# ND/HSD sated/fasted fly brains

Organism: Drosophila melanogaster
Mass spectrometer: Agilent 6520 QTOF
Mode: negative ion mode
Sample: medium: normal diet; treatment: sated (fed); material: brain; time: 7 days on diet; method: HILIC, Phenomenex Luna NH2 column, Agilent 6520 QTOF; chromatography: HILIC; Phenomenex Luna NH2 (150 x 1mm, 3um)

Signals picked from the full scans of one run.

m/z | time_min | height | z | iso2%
177.041 | 1.22 | 9.0e2 | - | -
247.049 | 1.23 | 1.5e3 | - | -
156.949 | 1.27 | 1.3e3 | - | -
233.045 | 1.27 | 1.2e3 | - | -
208.069 | 1.28 | 1.4e3 | - | -
285.046 | 1.28 | 1.1e3 | - | -
1030.012 | 1.30 | 9.8e2 | - | -
210.924 | 1.32 | 2.0e3 | - | -
288.909 | 1.32 | 1.2e3 | - | -
352.857 | 1.32 | 7.6e2 | - | -
208.072 | 1.33 | 1.4e3 | - | -
474.842 | 1.33 | 9.8e2 | - | -
138.941 | 1.37 | 7.2e2 | - | -
192.902 | 1.38 | 9.2e2 | - | -
234.925 | 1.42 | 1.0e3 | - | -
210.922 | 1.43 | 2.0e3 | - | -
286.911 | 1.45 | 2.7e3 | - | -
335.903 | 1.45 | 8.6e2 | - | -
194.938 | 1.50 | 1.6e3 | - | -
233.925 | 1.50 | 1.1e3 | - | -
192.902 | 1.50 | 1.0e3 | - | -
335.899 | 1.50 | 8.0e2 | - | -
134.973 | 1.52 | 7.6e2 | - | -
486.451 | 1.57 | 8.1e2 | - | -
283.265 | 1.58 | 1.8e3 | - | -
609.554 | 1.58 | 1.6e3 | - | -
637.586 | 1.58 | 1.3e3 | 1 | -
622.540 | 1.58 | 7.8e2 | - | -
654.589 | 1.60 | 8.1e2 | - | -
431.133 | 1.60 | 8.1e2 | - | -
698.401 | 1.62 | 1.4e3 | - | -
235.182 | 1.62 | 1.1e3 | - | -
653.301 | 1.62 | 9.3e2 | - | -
679.315 | 1.62 | 8.4e2 | 1 | -
714.414 | 1.62 | 7.6e2 | - | -
568.504 | 1.63 | 1.0e3 | - | -
434.346 | 1.63 | 7.2e2 | - | -
315.075 | 1.65 | 1.1e3 | - | -
91.022 | 1.65 | 1.1e3 | - | -
596.331 | 1.65 | 8.3e2 | - | -
610.553 | 1.65 | 7.8e2 | - | -
241.215 | 1.65 | 7.6e2 | - | -
699.420 | 1.65 | 7.4e2 | - | -
598.520 | 1.67 | 1.9e3 | - | -
447.132 | 1.67 | 1.6e3 | - | -
149.010 | 1.67 | 1.3e3 | - | -
581.340 | 1.67 | 9.4e2 | - | -
534.487 | 1.67 | 8.4e2 | - | -
594.509 | 1.67 | 7.2e2 | - | -
284.269 | 1.67 | 7.2e2 | - | -
585.344 | 1.68 | 2.4e3 | 1 | -
208.071 | 1.68 | 1.5e3 | - | -
508.474 | 1.68 | 1.4e3 | - | -
524.273 | 1.68 | 7.6e2 | - | -
570.472 | 1.70 | 1.4e3 | - | -
268.979 | 1.70 | 1.0e3 | - | -
308.294 | 1.72 | 2.1e3 | - | -
242.175 | 1.72 | 1.4e3 | - | -
543.458 | 1.72 | 1.1e3 | - | -
585.509 | 1.72 | 9.2e2 | - | -
365.239 | 1.72 | 9.1e2 | - | -
277.220 | 1.72 | 8.9e2 | - | -
616.513 | 1.72 | 8.1e2 | - | -
219.175 | 1.72 | 7.3e2 | - | -
402.316 | 1.73 | 2.8e3 | 1 | -
544.450 | 1.73 | 2.2e3 | 1 | 56
411.274 | 1.73 | 2.0e3 | 1 | -
391.260 | 1.73 | 1.8e3 | - | -
363.230 | 1.73 | 1.4e3 | - | -
630.548 | 1.73 | 1.2e3 | - | -
316.245 | 1.73 | 8.4e2 | - | -
724.499 | 1.73 | 7.9e2 | - | -
613.542 | 1.73 | 7.8e2 | - | -
392.256 | 1.73 | 7.8e2 | - | -
225.026 | 1.73 | 7.5e2 | - | -
332.232 | 1.75 | 1.5e3 | - | -
361.258 | 1.75 | 1.0e3 | - | -
969.001 | 1.75 | 8.4e2 | - | -
669.164 | 1.75 | 7.8e2 | - | -
770.570 | 1.75 | 7.7e2 | - | -
341.249 | 1.77 | 2.9e3 | - | -
377.222 | 1.77 | 2.4e3 | 1 | -
417.321 | 1.77 | 1.8e3 | - | -
830.595 | 1.77 | 1.7e3 | 1 | 86
253.038 | 1.77 | 1.5e3 | - | -
285.101 | 1.77 | 1.5e3 | - | -
577.342 | 1.77 | 1.4e3 | - | -
704.462 | 1.77 | 1.2e3 | 1 | 53
828.572 | 1.77 | 1.2e3 | 1 | -
806.579 | 1.77 | 1.1e3 | - | -
551.326 | 1.77 | 8.8e2 | - | -
823.581 | 1.77 | 7.9e2 | - | -
838.558 | 1.78 | 2.8e3 | 1 | -
804.573 | 1.78 | 1.8e3 | - | -
802.562 | 1.78 | 1.2e3 | - | -
193.050 | 1.78 | 1.1e3 | - | -
673.474 | 1.78 | 1.0e3 | - | -
782.566 | 1.78 | 9.9e2 | - | -
370.266 | 1.78 | 9.8e2 | - | -
780.548 | 1.78 | 7.8e2 | - | -
725.502 | 1.78 | 7.7e2 | - | -
672.468 | 1.78 | 7.7e2 | - | -
308.224 | 1.78 | 7.7e2 | - | -
812.544 | 1.80 | 1.5e3 | 1 | -
756.554 | 1.80 | 1.2e3 | - | -
700.498 | 1.80 | 8.3e2 | - | -
876.538 | 1.80 | 8.0e2 | 1 | -
764.529 | 1.82 | 1.7e3 | 1 | 85
693.446 | 1.82 | 1.1e3 | - | -
854.555 | 1.82 | 1.0e3 | 1 | -
435.256 | 1.82 | 7.7e2 | - | -
669.449 | 1.82 | 7.5e2 | 1 | -
720.464 | 1.82 | 7.2e2 | - | -
554.326 | 1.83 | 2.9e3 | - | -
552.329 | 1.83 | 2.4e3 | 1 | -
556.322 | 1.83 | 1.6e3 | - | -
762.531 | 1.83 | 1.1e3 | - | -
141.017 | 1.85 | 1.5e3 | - | -
247.048 | 1.85 | 1.4e3 | - | -
852.542 | 1.85 | 1.3e3 | 1 | -
724.505 | 1.85 | 1.0e3 | - | -
138.942 | 1.85 | 9.6e2 | - | -
721.473 | 1.85 | 9.4e2 | - | -
822.582 | 1.87 | 2.4e3 | - | -
585.343 | 1.87 | 1.9e3 | - | -
672.270 | 1.87 | 1.4e3 | - | -
698.482 | 1.87 | 1.3e3 | - | -
849.606 | 1.87 | 1.3e3 | - | -
699.297 | 1.87 | 1.1e3 | - | -
878.555 | 1.87 | 1.0e3 | - | -
98.952 | 1.87 | 9.5e2 | - | -
241.055 | 1.87 | 8.8e2 | - | -
828.561 | 1.87 | 8.3e2 | 1 | -
134.973 | 1.87 | 8.1e2 | - | -
661.521 | 1.88 | 1.5e3 | 1 | -
657.494 | 1.88 | 1.3e3 | - | -
121.030 | 1.88 | 9.8e2 | - | -
826.529 | 1.88 | 9.0e2 | - | -
754.551 | 1.88 | 9.0e2 | - | -
327.019 | 1.88 | 8.9e2 | - | -
311.079 | 1.88 | 8.8e2 | - | -
721.483 | 1.88 | 8.6e2 | - | -
681.301 | 1.88 | 8.2e2 | - | -
685.526 | 1.88 | 7.5e2 | - | -
725.518 | 1.88 | 7.4e2 | - | -
597.505 | 1.90 | 1.7e3 | - | -
700.506 | 1.90 | 1.3e3 | - | -
232.922 | 1.92 | 1.9e3 | - | -
598.511 | 1.92 | 1.9e3 | - | -
193.048 | 1.92 | 1.3e3 | - | -
396.348 | 1.92 | 1.2e3 | - | -
631.482 | 1.92 | 9.0e2 | - | -
590.488 | 1.92 | 7.8e2 | - | -
338.270 | 1.92 | 7.7e2 | - | -
372.285 | 1.93 | 1.5e3 | - | -
679.323 | 1.93 | 8.1e2 | - | -
626.558 | 1.95 | 2.8e3 | - | -
595.540 | 1.95 | 2.7e3 | - | -
654.578 | 1.95 | 1.0e3 | - | -
176.982 | 1.95 | 1.0e3 | - | -
703.541 | 1.95 | 8.3e2 | - | -
570.469 | 1.97 | 1.3e3 | - | -
693.451 | 1.97 | 7.9e2 | - | -
655.572 | 1.97 | 7.7e2 | - | -
186.975 | 1.97 | 7.3e2 | - | -
194.939 | 1.98 | 2.0e3 | - | -
327.024 | 1.98 | 7.8e2 | - | -
848.603 | 2.02 | 2.5e3 | - | -
132.935 | 2.02 | 1.3e3 | - | -
613.542 | 2.02 | 1.2e3 | - | -
134.976 | 2.02 | 8.7e2 | - | -
268.980 | 2.02 | 8.5e2 | - | -
253.036 | 2.03 | 1.9e3 | 1 | -
562.519 | 2.03 | 1.2e3 | - | -
299.035 | 2.03 | 1.2e3 | - | -
225.022 | 2.03 | 1.2e3 | - | -
766.527 | 2.03 | 1.1e3 | - | -
278.400 | 2.03 | 1.0e3 | - | -
421.161 | 2.03 | 9.7e2 | - | -
114.925 | 2.03 | 7.7e2 | - | -
269.036 | 2.05 | 9.5e2 | - | -
618.517 | 2.05 | 7.5e2 | - | -
577.560 | 2.05 | 7.4e2 | - | -
298.260 | 2.07 | 2.3e3 | - | -
508.478 | 2.07 | 1.3e3 | - | -
122.967 | 2.07 | 9.4e2 | - | -
134.974 | 2.07 | 9.2e2 | - | -
373.050 | 2.07 | 9.1e2 | - | -
524.278 | 2.07 | 7.4e2 | - | -
673.478 | 2.08 | 1.2e3 | - | -
758.565 | 2.08 | 1.1e3 | - | -
150.984 | 2.08 | 9.2e2 | - | -
806.566 | 2.08 | 8.5e2 | - | -
389.280 | 2.10 | 1.7e3 | - | -
299.030 | 2.10 | 1.4e3 | - | -
149.009 | 2.10 | 1.2e3 | - | -
224.029 | 2.10 | 1.1e3 | - | -
534.487 | 2.10 | 9.2e2 | - | -
828.595 | 2.10 | 8.5e2 | - | -
277.124 | 2.10 | 8.4e2 | - | -
195.047 | 2.10 | 7.6e2 | - | -
293.175 | 2.10 | 7.6e2 | - | -
714.410 | 2.10 | 7.5e2 | - | -
334.311 | 2.10 | 7.2e2 | - | -
342.264 | 2.10 | 7.2e2 | - | -
227.201 | 2.12 | 2.4e3 | 1 | -
565.346 | 2.12 | 1.5e3 | - | -
311.083 | 2.12 | 1.1e3 | - | -
723.495 | 2.12 | 1.1e3 | - | -
585.510 | 2.12 | 1.1e3 | - | -
393.215 | 2.12 | 1.1e3 | - | -
834.588 | 2.12 | 9.9e2 | - | -
324.230 | 2.12 | 8.8e2 | - | -
295.143 | 2.12 | 8.0e2 | - | -
312.254 | 2.13 | 2.3e3 | 1 | -
445.196 | 2.13 | 2.2e3 | - | -
253.038 | 2.13 | 2.1e3 | - | -
240.060 | 2.13 | 1.5e3 | - | -
385.178 | 2.13 | 1.4e3 | - | -
695.459 | 2.13 | 1.2e3 | - | -
284.274 | 2.13 | 1.1e3 | - | -
554.316 | 2.13 | 1.1e3 | - | -
361.257 | 2.13 | 9.9e2 | - | -
267.107 | 2.13 | 7.9e2 | - | -
549.534 | 2.13 | 7.7e2 | - | -
297.262 | 2.15 | 2.7e3 | - | -
199.169 | 2.15 | 2.4e3 | - | -
699.495 | 2.15 | 2.1e3 | - | -
697.479 | 2.15 | 2.0e3 | - | -
421.155 | 2.15 | 1.8e3 | - | -
290.212 | 2.15 | 1.7e3 | - | -
671.466 | 2.15 | 1.4e3 | - | -
374.290 | 2.15 | 1.4e3 | - | -
725.508 | 2.15 | 1.1e3 | - | -
316.246 | 2.15 | 9.8e2 | - | -
211.044 | 2.15 | 9.2e2 | - | -
333.228 | 2.15 | 8.9e2 | - | -
784.573 | 2.15 | 7.6e2 | - | -
616.507 | 2.15 | 7.4e2 | - | -
554.510 | 2.15 | 7.2e2 | - | -
308.295 | 2.17 | 2.7e3 | - | -
314.268 | 2.17 | 1.9e3 | - | -
832.588 | 2.17 | 1.7e3 | 1 | -
277.222 | 2.17 | 1.6e3 | - | -
367.341 | 2.17 | 1.3e3 | - | -
756.559 | 2.17 | 1.3e3 | - | -
575.328 | 2.17 | 1.2e3 | - | -
546.457 | 2.17 | 1.1e3 | 1 | -
359.240 | 2.17 | 9.7e2 | - | -
759.564 | 2.17 | 8.0e2 | - | -
377.220 | 2.18 | 2.3e3 | - | -
297.048 | 2.18 | 2.0e3 | - | -
293.231 | 2.18 | 1.6e3 | - | -
838.558 | 2.18 | 1.1e3 | - | -
370.261 | 2.18 | 1.1e3 | - | -
150.987 | 2.18 | 1.0e3 | - | -
543.451 | 2.18 | 9.4e2 | - | -
590.495 | 2.18 | 8.3e2 | - | -
579.352 | 2.18 | 8.0e2 | - | -
393.219 | 2.20 | 1.5e3 | - | -
698.466 | 2.20 | 1.2e3 | - | -
225.185 | 2.20 | 1.1e3 | - | -
310.305 | 2.20 | 9.6e2 | - | -
149.007 | 2.20 | 9.2e2 | - | -
576.492 | 2.20 | 9.0e2 | - | -
313.252 | 2.20 | 8.3e2 | - | -
813.545 | 2.20 | 8.0e2 | - | -
342.256 | 2.20 | 7.6e2 | - | -
276.232 | 2.22 | 2.8e3 | - | -
310.239 | 2.22 | 2.1e3 | - | -
156.948 | 2.22 | 1.3e3 | - | -
711.303 | 2.22 | 9.4e2 | - | -
379.220 | 2.22 | 9.3e2 | - | -
176.928 | 2.22 | 8.5e2 | - | -
357.282 | 2.23 | 1.4e3 | - | -
206.164 | 2.23 | 1.3e3 | - | -
371.070 | 2.23 | 1.2e3 | - | -
170.117 | 2.23 | 9.9e2 | - | -
256.235 | 2.23 | 9.9e2 | - | -
308.224 | 2.23 | 9.8e2 | - | -
545.455 | 2.23 | 8.4e2 | - | -
372.279 | 2.25 | 1.4e3 | - | -
206.162 | 2.25 | 1.2e3 | - | -
302.282 | 2.25 | 1.2e3 | - | -
309.297 | 2.25 | 1.1e3 | - | -
150.983 | 2.27 | 9.3e2 | - | -
315.078 | 2.27 | 8.9e2 | - | -
298.049 | 2.27 | 7.4e2 | - | -
267.110 | 2.27 | 7.2e2 | - | -
219.175 | 2.28 | 1.5e3 | - | -
363.230 | 2.28 | 1.1e3 | - | -
242.181 | 2.28 | 8.8e2 | - | -
98.952 | 2.28 | 8.8e2 | - | -
424.329 | 2.30 | 1.4e3 | - | -
355.170 | 2.30 | 7.3e2 | - | -
402.311 | 2.32 | 1.2e3 | - | -
235.169 | 2.32 | 8.0e2 | - | -
295.139 | 2.33 | 1.2e3 | - | -
293.230 | 2.35 | 1.7e3 | - | -
215.035 | 2.35 | 1.1e3 | - | -
340.235 | 2.37 | 1.8e3 | - | -
370.257 | 2.37 | 1.2e3 | - | -
192.901 | 2.37 | 7.4e2 | - | -
580.345 | 2.38 | 9.8e2 | - | -
149.006 | 2.38 | 9.0e2 | - | -
386.817 | 2.38 | 7.4e2 | - | -
372.275 | 2.40 | 1.2e3 | - | -
332.233 | 2.42 | 1.8e3 | - | -
348.231 | 2.42 | 1.5e3 | - | -
123.011 | 2.43 | 1.8e3 | - | -
168.963 | 2.43 | 1.1e3 | - | -
364.227 | 2.43 | 1.0e3 | - | -
847.588 | 2.43 | 1.0e3 | - | -
253.033 | 2.43 | 9.5e2 | - | -
225.183 | 2.43 | 7.8e2 | - | -
409.219 | 2.43 | 7.2e2 | - | -
186.973 | 2.45 | 2.3e3 | - | -
156.946 | 2.45 | 1.1e3 | - | -
738.504 | 2.45 | 1.1e3 | 1 | -
395.216 | 2.45 | 7.9e2 | - | -
374.230 | 2.45 | 7.6e2 | - | -
328.249 | 2.47 | 1.1e3 | - | -
173.957 | 2.48 | 2.0e3 | - | -
155.946 | 2.48 | 1.6e3 | - | -
364.222 | 2.48 | 1.3e3 | - | -
129.091 | 2.48 | 1.1e3 | - | -
958.970 | 2.50 | 1.6e3 | - | -
311.201 | 2.52 | 2.5e3 | - | -
174.954 | 2.52 | 1.4e3 | - | -
1010.024 | 2.52 | 1.2e3 | - | -
1031.982 | 2.52 | 1.1e3 | - | -
855.978 | 2.52 | 9.7e2 | - | -
292.889 | 2.52 | 9.1e2 | - | -
161.027 | 2.52 | 8.2e2 | - | -
112.985 | 2.52 | 7.8e2 | - | -
866.004 | 2.52 | 7.8e2 | 1 | -
728.561 | 2.53 | 2.5e3 | - | -
115.076 | 2.53 | 1.7e3 | - | -
211.132 | 2.53 | 1.1e3 | - | -
225.009 | 2.53 | 8.3e2 | - | -
336.902 | 2.53 | 8.0e2 | - | -
158.086 | 2.53 | 7.9e2 | - | -
158.084 | 2.55 | 8.9e2 | - | -
1042.038 | 2.55 | 7.3e2 | - | -
369.243 | 2.57 | 2.5e3 | 1 | -
983.993 | 2.57 | 2.5e3 | 1 | -
482.326 | 2.57 | 2.1e3 | - | -
159.082 | 2.57 | 2.0e3 | - | -
727.993 | 2.57 | 1.4e3 | - | -
940.001 | 2.57 | 9.5e2 | - | -
994.033 | 2.57 | 9.4e2 | - | -
319.153 | 2.57 | 7.3e2 | - | -
212.075 | 2.58 | 1.8e3 | - | -
691.974 | 2.58 | 1.3e3 | - | -
258.919 | 2.58 | 1.1e3 | - | -
256.236 | 2.58 | 8.3e2 | - | -
390.817 | 2.58 | 7.4e2 | - | -
236.178 | 2.60 | 1.2e3 | - | -
167.023 | 2.60 | 8.2e2 | - | -
699.497 | 2.62 | 1.8e3 | 1 | -
766.517 | 2.62 | 1.7e3 | 1 | -
278.176 | 2.62 | 1.2e3 | - | -
317.217 | 2.62 | 1.1e3 | - | -
698.483 | 2.62 | 9.9e2 | - | -
673.477 | 2.62 | 9.6e2 | - | -
847.602 | 2.63 | 2.7e3 | 1 | -
838.555 | 2.63 | 2.0e3 | 1 | -
804.573 | 2.63 | 1.5e3 | 1 | -
671.463 | 2.63 | 1.4e3 | 1 | -
756.560 | 2.63 | 1.3e3 | - | -
762.526 | 2.63 | 1.2e3 | 1 | -
183.149 | 2.63 | 1.2e3 | - | -
830.593 | 2.63 | 1.1e3 | 1 | 92
136.016 | 2.63 | 1.0e3 | - | -
695.461 | 2.63 | 9.2e2 | 1 | -
826.537 | 2.63 | 8.8e2 | - | -
828.571 | 2.63 | 8.7e2 | 1 | -
369.309 | 2.63 | 7.9e2 | - | -
768.539 | 2.63 | 7.6e2 | - | -
770.558 | 2.63 | 7.4e2 | - | -
401.303 | 2.65 | 2.4e3 | - | -
341.279 | 2.65 | 1.7e3 | - | -
812.545 | 2.65 | 1.1e3 | 1 | -
852.540 | 2.65 | 8.4e2 | 1 | -
102.056 | 2.65 | 8.1e2 | - | -
506.323 | 2.67 | 2.0e3 | - | -
504.306 | 2.68 | 2.6e3 | 1 | -
409.234 | 2.68 | 2.6e3 | 1 | -
235.176 | 2.68 | 2.5e3 | - | -
616.326 | 2.68 | 2.2e3 | 1 | -
590.309 | 2.68 | 2.1e3 | - | -
230.092 | 2.68 | 1.8e3 | - | -
253.215 | 2.68 | 1.7e3 | - | -
480.310 | 2.68 | 1.6e3 | - | -
566.345 | 2.68 | 1.3e3 | 1 | 67
455.217 | 2.68 | 1.2e3 | - | -
550.311 | 2.68 | 1.1e3 | - | -
540.327 | 2.68 | 1.0e3 | - | -
457.232 | 2.68 | 9.8e2 | - | -
462.266 | 2.68 | 9.5e2 | - | -
